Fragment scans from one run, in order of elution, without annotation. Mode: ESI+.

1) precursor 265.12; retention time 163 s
109.9174 2%
121.9402 7%
148.0565 2%
149.0266 2%
165.0422 2%
175.1512 2%
177.1628 2%
178.9294 8%
189.1516 2%
190.1577 2%
191.1734 2%
193.2458 2%
194.0655 2%
201.1175 2%
203.1293 6%
204.0669 2%
205.0293 9%
206.1404 6%
209.1451 2%
219.0776 19%
220.1011 7%
221.0655 22%
222.0274 2%
223.0419 3%
229.1120 9%
237.1405 7%
247.0242 100%
248.0584 21%

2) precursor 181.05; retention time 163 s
70.9084 16%
83.8968 2%
96.0187 2%
97.9825 2%
106.9087 1%
111.1387 3%
116.9550 9%
119.0274 2%
120.9430 4%
122.0701 6%
123.0117 4%
123.8699 2%
125.0496 4%
134.8880 70%
135.9745 8%
136.9840 5%
137.8458 2%
138.9790 16%
140.0471 5%
148.9701 11%
152.0029 2%
153.0604 20%
154.0457 3%
158.0255 12%
161.9923 8%
163.0213 100%
164.0241 17%
166.0241 2%

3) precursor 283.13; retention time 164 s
133.9964 2%
153.1143 2%
154.0883 2%
194.0983 3%
198.1641 2%
209.1477 2%
210.1003 3%
219.1950 8%
220.1434 4%
221.0687 4%
222.1338 7%
223.1665 7%
224.2614 4%
224.9423 2%
236.0971 6%
237.0805 20%
238.1280 6%
239.0788 12%
241.1103 3%
246.0949 3%
247.0811 14%
248.0230 2%
254.0862 2%
255.2032 6%
264.1282 23%
265.0607 100%
266.0086 14%
273.8876 3%

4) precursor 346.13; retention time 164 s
214.9833 2%
216.0854 2%
239.1436 2%
243.1944 2%
248.1604 16%
257.1469 2%
266.1709 100%
267.1712 2%
272.2233 2%
282.2203 5%
284.1358 6%
285.0008 3%
286.0888 8%
287.1127 4%
287.9762 2%
300.1555 12%
301.1780 7%
302.1591 12%
310.0059 14%
311.0379 2%
314.1725 4%
315.1469 2%
316.2389 2%
317.9881 6%
327.0910 6%
328.0484 83%
329.0842 16%
337.1381 4%

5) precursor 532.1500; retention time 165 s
360.1927 3%
387.3310 2%
414.0413 5%
418.0177 3%
434.1888 3%
442.3847 3%
443.4394 3%
452.3348 4%
468.3367 3%
469.0810 5%
470.2960 3%
477.3927 3%
478.0463 5%
486.0830 5%
486.8187 5%
487.3855 5%
488.2807 18%
490.8789 2%
495.1664 3%
496.0145 18%
497.0172 4%
500.0791 4%
501.7342 3%
504.3967 3%
513.1609 27%
514.0982 100%
515.0116 24%
522.8351 5%

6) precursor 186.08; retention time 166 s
84.0107 1%
87.9329 2%
95.8968 2%
97.8633 5%
100.0546 3%
112.0005 2%
114.0863 2%
125.9314 23%
126.8945 5%
138.0464 6%
139.9771 14%
142.0310 5%
142.9060 4%
144.0009 16%
150.0499 4%
151.0438 3%
154.1898 4%
156.1723 3%
158.1684 3%
167.0302 2%
168.0439 100%
169.0231 8%

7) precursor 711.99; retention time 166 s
242.2168 4%
334.9527 5%
496.3831 4%
497.1819 4%
538.3295 4%
542.1651 6%
554.7338 4%
610.3116 8%
622.2451 4%
630.4032 4%
631.4637 4%
633.1807 5%
639.0059 6%
649.2660 4%
650.2257 4%
652.1343 8%
667.3351 9%
668.1851 17%
675.2419 14%
675.9898 8%
677.2479 7%
684.1523 4%
692.4183 12%
693.2019 44%
694.1678 100%
695.0112 16%
697.2106 5%
703.3062 4%

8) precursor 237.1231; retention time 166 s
136.0455 1%
138.1106 4%
139.0204 2%
145.9986 4%
147.1464 2%
151.1751 4%
154.9667 2%
156.9692 1%
158.8864 2%
163.1487 2%
175.1186 7%
177.2112 7%
178.0701 5%
179.0205 2%
181.0270 1%
191.1060 13%
192.0587 4%
193.1187 13%
194.1761 2%
195.1440 7%
201.1638 5%
205.2162 2%
206.2484 2%
207.0451 3%
209.0953 12%
219.1111 100%
220.0718 16%
227.8073 3%

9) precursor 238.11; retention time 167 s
135.9206 2%
138.0231 2%
147.9981 3%
149.1910 2%
150.0822 3%
151.9411 8%
163.9635 5%
164.9344 2%
166.0394 4%
168.1877 2%
176.0226 5%
178.1416 7%
179.0732 8%
180.1213 5%
181.9919 2%
192.0727 17%
193.0499 5%
194.1045 13%
196.0125 3%
202.1423 5%
203.0330 2%
206.0928 3%
207.1773 2%
208.2288 2%
210.0787 8%
220.0907 100%
220.9771 13%
228.9902 3%

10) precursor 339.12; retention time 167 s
221.0668 2%
237.2011 2%
249.1498 3%
250.1056 2%
251.1497 2%
252.0069 2%
257.1393 2%
259.0990 2%
267.1321 2%
275.0111 3%
276.1380 2%
277.0929 7%
278.0876 4%
279.1556 5%
280.0728 3%
281.0695 2%
284.9810 2%
293.0492 15%
294.1071 6%
295.0709 14%
296.1078 3%
303.0701 11%
308.0251 2%
311.0118 4%
320.1693 6%
321.0934 100%
322.1285 20%
330.4007 2%

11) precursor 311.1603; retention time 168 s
190.0753 2%
209.0495 1%
211.1845 2%
221.1173 1%
222.0353 1%
223.2213 2%
225.2173 3%
234.9997 2%
237.0323 2%
238.9916 2%
247.0981 4%
248.1106 3%
249.1816 6%
250.0508 2%
251.1357 5%
251.9558 2%
253.1415 2%
265.0602 11%
265.9926 2%
267.1136 12%
275.1053 11%
276.1237 2%
279.1662 1%
283.0469 5%
288.1579 1%
293.0408 100%
294.0533 14%
301.8450 3%

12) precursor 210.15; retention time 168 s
83.9898 2%
123.9491 6%
131.8821 2%
136.0844 4%
138.0062 3%
138.9274 6%
140.0472 2%
142.0717 2%
147.1265 2%
148.0302 6%
149.1328 2%
150.0825 32%
151.0032 5%
152.0927 7%
162.0752 3%
164.0417 31%
164.9235 4%
166.0357 14%
166.9995 2%
167.9454 13%
174.0949 4%
175.0289 2%
178.0051 3%
180.0336 4%
182.1012 16%
192.0384 100%
193.1075 21%
194.9539 5%

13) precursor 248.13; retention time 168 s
148.0656 3%
158.1954 2%
159.1684 2%
160.0625 2%
162.1806 2%
173.0418 2%
176.0935 4%
177.1846 2%
184.0686 3%
186.1544 4%
188.0825 17%
188.9662 4%
190.0101 6%
191.1965 2%
192.1878 2%
202.0501 22%
203.1170 7%
204.0807 16%
205.1865 3%
206.1493 9%
212.0948 8%
214.8711 2%
216.1566 6%
220.1661 11%
229.2117 4%
230.0547 100%
231.1357 15%
238.7469 2%

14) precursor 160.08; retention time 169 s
74.0386 5%
83.9262 3%
85.0116 3%
87.9327 3%
96.0330 5%
99.0186 3%
99.9607 13%
102.0065 3%
110.0562 5%
114.0233 72%
115.0010 5%
118.1120 12%
118.9548 2%
124.9919 4%
131.9613 50%
141.9618 100%
143.0549 21%
145.1460 3%

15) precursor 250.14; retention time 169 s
144.9416 2%
150.1890 2%
159.9768 2%
161.9640 4%
164.0957 2%
169.0611 7%
174.1054 2%
176.0664 3%
177.9967 3%
188.0748 5%
189.0144 4%
190.1751 8%
191.1044 3%
192.1252 3%
200.9638 19%
204.0724 18%
205.0382 4%
206.0605 14%
207.1386 3%
208.1284 3%
214.0715 6%
218.0937 2%
220.9926 2%
222.0369 15%
231.1576 3%
232.0547 100%
233.0749 14%
235.1671 2%

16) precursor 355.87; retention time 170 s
257.1392 2%
265.2407 2%
266.9944 3%
268.1316 2%
279.0812 3%
281.1636 4%
281.9825 3%
283.1778 3%
291.0773 3%
292.0542 5%
293.0852 8%
294.1430 7%
295.0906 4%
296.1414 7%
302.2323 2%
309.1346 11%
310.1459 16%
311.1209 12%
312.1988 13%
313.1637 2%
319.0336 13%
320.1435 14%
321.0896 2%
324.1946 2%
328.1730 4%
337.1412 87%
338.0979 100%
339.1176 13%

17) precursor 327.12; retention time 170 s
167.9137 1%
229.1642 1%
237.0375 1%
238.0767 2%
247.1003 2%
251.1299 1%
252.0536 2%
253.1295 2%
253.8851 1%
255.2155 2%
263.1431 5%
264.1300 2%
265.1746 6%
265.9402 2%
267.0856 6%
268.0631 2%
269.1183 3%
281.0369 15%
282.0152 5%
283.0143 10%
291.0526 14%
291.9445 3%
296.1823 2%
299.0364 5%
308.1057 3%
309.0039 100%
310.0184 21%
317.6932 1%

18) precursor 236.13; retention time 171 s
131.9201 4%
133.8559 1%
136.0360 3%
140.0405 1%
144.1705 1%
148.0069 1%
150.0229 6%
152.0474 2%
162.0309 4%
164.0722 3%
172.0222 7%
174.1299 6%
175.9950 12%
177.0386 3%
178.0107 3%
180.0512 4%
188.0713 1%
190.0339 18%
191.0910 6%
192.1559 18%
193.0568 4%
194.0248 5%
199.9903 7%
204.0080 11%
207.9726 10%
218.0922 100%
219.0568 13%
220.9815 5%

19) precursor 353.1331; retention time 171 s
225.0234 2%
248.2787 2%
263.1294 2%
265.0512 2%
266.1723 1%
273.0719 3%
274.2284 2%
278.0215 2%
281.1560 2%
289.1026 3%
289.9366 2%
291.1911 8%
292.1163 5%
293.0179 5%
294.2191 4%
306.2004 2%
307.0781 10%
308.0855 10%
309.1125 16%
310.1581 2%
317.1431 8%
318.0398 3%
325.0822 3%
331.2505 2%
334.1907 9%
335.0251 100%
336.1021 19%
344.0037 5%

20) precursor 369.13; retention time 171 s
234.1990 2%
252.1410 2%
261.1697 2%
280.1720 2%
289.1561 2%
290.1718 2%
297.0832 2%
305.0884 3%
306.1191 3%
307.0724 5%
308.0867 5%
309.0426 3%
310.2027 2%
315.0557 2%
322.0796 5%
323.0994 12%
324.1462 8%
325.1365 11%
326.1454 3%
332.1501 3%
333.0464 14%
334.2042 4%
337.2250 2%
340.1040 2%
341.0385 4%
350.1258 22%
351.1310 100%
352.0539 20%

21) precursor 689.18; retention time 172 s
207.8884 5%
426.3362 4%
436.2672 5%
439.0023 6%
473.1444 7%
497.7525 8%
534.1975 5%
566.8450 4%
573.8901 4%
588.8040 5%
625.2718 6%
627.1971 12%
628.2188 10%
637.0745 8%
643.1587 26%
644.3863 14%
645.2501 21%
651.0333 5%
652.4899 12%
653.0093 26%
658.1456 7%
660.2870 6%
667.3685 8%
670.3072 45%
671.0631 100%
672.0201 20%
679.9744 11%
684.7440 4%

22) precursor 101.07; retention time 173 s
58.0760 7%
58.9541 31%
71.9637 4%
72.8915 13%
82.8820 100%

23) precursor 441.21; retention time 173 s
280.0031 2%
317.1967 2%
318.0889 2%
319.0082 2%
336.2097 1%
352.0720 2%
361.1902 3%
365.1442 2%
369.1142 2%
377.1581 4%
379.1430 6%
380.1234 2%
382.1642 2%
383.3396 2%
387.1976 2%
388.1711 2%
395.0582 8%
396.1247 4%
397.1593 11%
398.1198 2%
405.0629 16%
406.1853 4%
413.1151 3%
422.1388 5%
423.0311 100%
424.0774 28%
431.8899 5%
432.7769 2%

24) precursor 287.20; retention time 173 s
107.9553 4%
124.9995 5%
125.9729 17%
126.9384 2%
143.0628 10%
144.0147 6%
166.0859 3%
194.0385 4%
200.1441 2%
212.1109 6%
213.1261 3%
223.2337 4%
225.0813 4%
226.1659 8%
227.1242 6%
228.1032 4%
241.0071 12%
242.1415 5%
243.1718 8%
244.0782 4%
245.0475 2%
251.1329 17%
252.1537 3%
255.0477 3%
259.0765 4%
268.1477 4%
269.0612 100%
270.0484 11%

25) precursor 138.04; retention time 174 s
69.0043 11%
69.9515 1%
71.9124 2%
81.8820 3%
95.1203 11%
96.0143 100%
97.0184 27%
109.0059 7%
110.0668 41%
110.9348 20%
116.9961 3%
119.9018 79%
121.0866 86%
129.0419 4%

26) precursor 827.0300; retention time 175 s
295.2891 22%
471.5193 12%
498.1029 13%
499.3746 14%
529.1484 13%
580.2910 10%
608.3511 13%
628.3375 12%
634.4883 11%
667.1487 10%
723.5195 23%
726.9299 12%
732.1985 10%
746.0934 18%
752.0701 11%
768.5989 12%
772.4293 16%
782.2806 50%
782.8574 40%
789.9543 19%
791.0608 34%
795.4893 20%
804.7460 17%
807.4576 14%
808.1102 68%
808.8895 100%
809.9978 14%
812.3889 15%

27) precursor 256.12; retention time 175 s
126.0683 3%
140.0193 3%
168.0401 3%
178.1156 2%
180.1590 3%
181.9727 5%
192.1040 5%
193.0188 4%
194.1887 14%
195.1438 7%
196.0218 15%
197.0747 4%
198.0563 3%
209.1024 4%
210.0982 26%
211.0551 6%
212.0954 14%
213.1308 3%
214.1497 4%
219.0456 3%
220.2182 10%
221.0627 4%
224.2591 5%
228.0991 7%
233.9659 3%
237.1486 28%
238.0826 100%
239.1739 14%

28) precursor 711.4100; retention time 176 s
271.3364 4%
312.2935 5%
324.9181 6%
328.2986 5%
377.9808 4%
432.0260 4%
549.2175 5%
551.8385 5%
562.1582 4%
565.0711 6%
597.3018 6%
599.4346 4%
600.6407 8%
649.4249 5%
650.2101 5%
665.2397 7%
666.2629 6%
667.3181 25%
668.2739 8%
669.2603 5%
673.0629 6%
675.1954 41%
679.2280 4%
691.3671 10%
693.0751 100%
694.1628 23%
696.5688 8%
702.4497 15%

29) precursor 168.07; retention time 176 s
57.9232 2%
83.9544 4%
84.9125 3%
95.9996 2%
97.9436 8%
99.9870 2%
106.9639 2%
107.9947 6%
109.0411 3%
110.0129 4%
112.0663 8%
121.8730 10%
122.9453 2%
124.0650 11%
125.0177 4%
125.9223 100%
127.0207 4%
133.1528 2%
135.9816 7%
137.0334 1%
138.0714 14%
138.8465 1%
140.0824 17%
150.0144 67%
150.9607 13%
153.0017 2%

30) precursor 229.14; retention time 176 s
124.0438 1%
128.8951 10%
130.8970 2%
139.0244 2%
146.9246 5%
151.0870 2%
152.9773 3%
155.1843 3%
156.1962 2%
157.0115 2%
165.0461 3%
167.1436 2%
168.0975 2%
169.1333 10%
170.0502 5%
178.9066 2%
183.1719 13%
184.1999 2%
185.1591 1%
186.0043 2%
187.1456 4%
193.0864 8%
193.9852 2%
197.1496 5%
201.2098 12%
210.2659 3%
211.0333 100%
212.0486 8%

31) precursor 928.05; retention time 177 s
358.2474 29%
426.2642 18%
553.0968 14%
568.1434 22%
572.7172 25%
574.0955 25%
597.1738 23%
635.2471 19%
639.4095 21%
673.2672 22%
675.2824 14%
690.0394 28%
741.1985 17%
787.3647 17%
787.8663 36%
817.2584 21%
846.1539 24%
847.2294 14%
849.8852 29%
874.8500 21%
876.0676 33%
877.1356 14%
880.9707 17%
882.0948 29%
883.1355 24%
888.2419 18%
896.6847 15%
909.2220 100%

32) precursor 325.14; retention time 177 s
182.0921 2%
192.9520 2%
194.2372 2%
212.1101 3%
219.2092 2%
235.1104 2%
236.0075 2%
237.1392 2%
246.1032 2%
248.1821 2%
261.1234 2%
263.1662 9%
264.1007 3%
265.1772 4%
266.1278 2%
268.1370 62%
269.1714 27%
279.0794 11%
280.1512 4%
281.1118 11%
283.0930 2%
289.1188 10%
290.0059 3%
297.2219 7%
306.1721 6%
307.0667 100%
308.0864 16%
315.8127 3%

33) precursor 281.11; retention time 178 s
164.0668 65%
165.0466 34%
191.0139 2%
192.1044 2%
193.0948 5%
195.1522 3%
205.0452 3%
206.1086 3%
207.1281 3%
208.0637 3%
209.2333 2%
217.0611 3%
218.1199 2%
219.0611 8%
220.0672 5%
221.0974 5%
222.0032 6%
234.1277 5%
234.9989 15%
236.1248 6%
237.1399 14%
238.0965 2%
244.9724 9%
246.1849 3%
253.1453 6%
262.1172 19%
263.1149 100%
264.0709 12%

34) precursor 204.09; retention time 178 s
125.9527 36%
127.1330 1%
127.9813 2%
132.8681 1%
133.9571 1%
135.1242 2%
138.0398 3%
141.9802 7%
144.0647 7%
145.0296 4%
146.1433 1%
148.1877 1%
157.9985 24%
160.1283 4%
161.0330 2%
162.1011 6%
163.1733 2%
167.8811 18%
172.0911 4%
173.0609 1%
175.0637 2%
175.9629 9%
185.9925 100%
186.9246 6%
189.1394 5%
195.1304 7%

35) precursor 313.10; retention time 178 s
167.1087 2%
194.9678 2%
205.9267 2%
210.1773 2%
223.1313 2%
225.1213 2%
233.0809 3%
238.2318 2%
239.0887 3%
240.0313 2%
241.1352 2%
249.0207 5%
251.0550 6%
252.1640 6%
253.0614 10%
254.1282 2%
267.1048 14%
268.1475 8%
269.1182 11%
271.1989 3%
276.9688 13%
278.1357 2%
281.1102 3%
283.2921 2%
285.2970 6%
294.2728 3%
295.1081 100%
296.0939 16%

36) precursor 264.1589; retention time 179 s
134.0606 7%
146.0630 4%
149.9894 3%
159.9668 4%
162.0349 18%
164.0526 3%
165.8147 2%
172.0298 4%
174.0269 4%
176.0567 4%
190.1340 6%
192.0653 5%
200.0408 6%
202.0654 10%
203.0985 2%
204.0192 10%
205.0449 5%
218.0917 23%
219.0651 6%
220.0160 25%
220.9551 3%
221.9610 4%
228.1068 7%
236.1088 7%
246.0461 100%
247.0699 10%
249.1610 2%
254.8629 2%

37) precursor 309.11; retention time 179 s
166.0440 1%
206.0249 2%
209.1179 2%
218.9084 2%
220.0377 2%
221.0521 2%
230.1454 1%
232.1244 2%
234.0938 2%
235.0961 2%
245.1207 2%
246.0877 3%
247.0445 7%
248.0730 5%
249.0903 4%
250.0894 4%
262.1045 6%
263.0501 9%
264.1200 9%
265.0812 10%
266.0350 2%
271.9916 3%
272.9643 10%
273.9820 3%
281.2882 3%
290.2210 21%
291.1068 100%
292.0837 12%

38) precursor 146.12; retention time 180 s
57.9736 3%
59.9471 2%
75.9537 1%
82.0504 1%
84.9947 4%
85.9395 11%
87.9859 4%
96.0363 3%
97.9906 2%
98.8895 1%
100.0141 77%
100.8699 10%
102.0398 6%
104.0314 18%
104.9369 4%
111.0351 1%
114.0779 12%
118.0736 18%
127.9781 100%
129.0417 30%
130.1548 3%
138.1631 3%

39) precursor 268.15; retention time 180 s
84.0998 3%
124.0550 2%
150.1098 2%
162.0054 3%
166.0170 3%
168.0918 3%
175.9747 3%
178.0500 3%
180.1967 3%
182.0537 5%
190.0562 3%
192.1494 2%
194.1627 9%
204.0165 3%
206.0544 7%
208.1822 31%
209.0100 6%
210.0876 3%
222.0910 18%
223.0833 4%
224.0480 10%
232.1123 10%
233.0206 3%
236.2389 2%
237.2284 3%
240.0901 7%
250.0805 100%
251.0560 15%

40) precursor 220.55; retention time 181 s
116.0838 5%
136.9688 3%
145.9486 3%
150.1043 4%
151.1538 3%
155.9154 4%
159.1637 4%
160.1062 9%
161.0884 6%
162.0876 8%
164.1999 5%
164.9784 3%
174.1076 16%
175.0204 17%
176.1338 19%
177.0262 23%
178.0924 11%
179.1079 12%
184.0928 4%
185.1069 4%
187.9514 4%
189.9305 5%
192.1396 14%
193.0511 10%
202.0501 87%
202.9973 100%
203.9881 9%
211.1157 4%

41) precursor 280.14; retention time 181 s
164.0604 100%
176.1208 2%
178.1476 2%
190.1746 2%
192.1075 2%
194.1890 4%
202.1658 3%
204.1122 3%
205.0140 3%
206.0644 3%
207.1290 2%
208.2047 3%
216.0697 4%
217.1113 2%
218.1222 5%
219.0971 2%
220.0500 7%
221.0935 2%
234.0580 9%
235.0779 4%
236.0041 6%
237.1037 2%
244.0663 6%
252.0802 5%
261.0806 4%
262.0042 64%
263.0643 9%
280.1421 18%

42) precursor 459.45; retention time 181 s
302.2970 2%
322.1844 3%
323.1162 2%
324.9564 4%
351.2520 2%
358.0914 3%
369.2585 5%
370.0941 3%
379.2710 4%
380.1457 4%
395.1709 5%
396.1609 3%
397.1421 3%
398.0971 8%
399.3792 5%
405.3935 3%
413.1014 11%
414.0353 9%
415.1324 20%
416.1402 11%
423.1903 21%
424.1029 11%
425.1081 5%
431.1787 2%
441.0764 100%
442.0895 61%
443.0942 5%
449.7417 5%

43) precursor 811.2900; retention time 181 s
361.1962 5%
383.3222 8%
393.1361 6%
407.9939 5%
437.2996 8%
442.2199 13%
449.3267 8%
458.4271 5%
511.0077 8%
550.3685 5%
552.0412 4%
635.3868 6%
653.3176 6%
664.2308 6%
672.3911 6%
687.2336 10%
728.6483 5%
731.0323 4%
733.7630 12%
742.6148 4%
749.2208 12%
762.1882 9%
767.5278 11%
770.2820 13%
775.2003 27%
789.4498 13%
793.0636 100%
793.8521 32%

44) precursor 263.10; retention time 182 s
120.0541 6%
132.0295 5%
147.0014 14%
147.9148 41%
157.9844 6%
172.0308 10%
174.0184 5%
176.0169 14%
190.0522 8%
199.0698 7%
200.0860 11%
201.0842 8%
201.9888 8%
203.0659 9%
204.1222 10%
216.0518 10%
217.0145 20%
218.0751 36%
219.0872 24%
220.1296 9%
221.0652 5%
226.0929 5%
226.9941 6%
235.0322 13%
244.1205 35%
245.0245 98%
246.0452 53%
263.0982 100%

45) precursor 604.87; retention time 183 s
231.1526 4%
243.1300 6%
447.1194 4%
472.1676 4%
485.8929 6%
486.4048 6%
502.2171 8%
508.4336 4%
512.1133 4%
515.9100 9%
517.0092 5%
518.1427 4%
525.2166 6%
532.3643 5%
541.0446 7%
542.2966 7%
543.2391 12%
544.3126 7%
545.1588 7%
559.2286 6%
560.2595 21%
561.2347 26%
568.2860 24%
569.1597 36%
586.0964 100%
587.1159 85%
587.9409 15%
595.5665 19%

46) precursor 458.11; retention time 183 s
312.0160 3%
352.0733 2%
368.1607 2%
370.2055 3%
378.2155 2%
382.0976 3%
383.0424 3%
385.1900 3%
393.0933 2%
394.2679 3%
395.2081 6%
396.2166 9%
397.1199 3%
401.2468 2%
411.0372 9%
412.1746 13%
413.0761 16%
414.1790 12%
416.1896 2%
421.0721 9%
422.1213 13%
422.9440 7%
430.2612 3%
439.0922 52%
440.0791 100%
441.2009 13%
448.3733 5%
449.0625 3%

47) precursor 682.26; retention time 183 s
310.2314 4%
326.2891 5%
397.1407 6%
445.9632 4%
519.9952 3%
535.3478 5%
558.1304 3%
559.2267 3%
560.6800 4%
566.8889 4%
578.2144 5%
584.1345 4%
601.3712 4%
620.3892 8%
625.1473 4%
629.5890 3%
634.1307 4%
636.2111 9%
637.3005 9%
639.3813 5%
642.3018 5%
645.3282 9%
646.1893 19%
650.9794 7%
663.1672 14%
664.1672 100%
665.1082 23%
672.9090 5%

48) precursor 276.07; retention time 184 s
127.9359 10%
173.9120 4%
176.0085 3%
186.1595 3%
190.0805 3%
196.0070 3%
197.2365 3%
200.0488 4%
202.0416 10%
212.1829 7%
214.0553 11%
215.2172 3%
216.0873 26%
217.1638 4%
218.1641 3%
226.2107 4%
230.0831 29%
231.1729 9%
232.0837 16%
233.1413 5%
240.0658 11%
244.1212 5%
247.1671 5%
248.2325 14%
257.1325 17%
258.0689 100%
259.1167 16%
267.1075 4%

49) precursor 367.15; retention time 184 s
144.0509 2%
188.0412 2%
202.1047 2%
229.0736 19%
230.2084 3%
247.0734 28%
254.0555 3%
271.0602 8%
276.0894 3%
296.1414 4%
303.0721 3%
304.1278 4%
305.0024 4%
306.1425 4%
307.0623 6%
308.1248 3%
313.0409 3%
314.0699 4%
320.0520 3%
321.0999 11%
322.0525 5%
323.1290 11%
331.0192 17%
332.1183 5%
339.0549 2%
348.1483 19%
349.0662 100%
350.1010 22%

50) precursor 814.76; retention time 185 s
264.2433 6%
320.1508 7%
346.0602 15%
398.0851 12%
429.7195 6%
469.0642 6%
476.1768 6%
480.2401 6%
492.0316 12%
529.9276 5%
555.4280 6%
560.2571 10%
562.7144 8%
567.4894 5%
606.3724 10%
664.5706 6%
673.2309 7%
682.6301 7%
733.4489 9%
747.9290 6%
751.5173 10%
752.2987 7%
754.2528 8%
761.2292 10%
769.9564 7%
778.9287 12%
796.3285 100%
797.2808 11%

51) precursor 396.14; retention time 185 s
202.1006 2%
236.0413 2%
250.0660 2%
292.1208 2%
306.1059 2%
307.2083 1%
308.2724 2%
311.3438 1%
313.9451 2%
316.2364 2%
317.1775 2%
322.0950 2%
332.0049 4%
334.0953 9%
335.0978 4%
336.0750 8%
337.0620 2%
342.1003 4%
350.0715 14%
351.0865 3%
352.1719 13%
353.0270 3%
360.0751 14%
360.9247 3%
368.3466 3%
377.2469 2%
378.0849 100%
379.0836 22%

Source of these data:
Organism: Spheciospongia vesparium
Mass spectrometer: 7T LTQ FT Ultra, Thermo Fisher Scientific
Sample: setting: near-shore hard bottom reef; material: seawater dissolved organic matter extract; treatment: inhalant reef water; method: reverse phase LC, positive ESI, FT-ICR
Title: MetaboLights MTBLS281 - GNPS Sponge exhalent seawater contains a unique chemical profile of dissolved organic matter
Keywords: Coral reef sea water
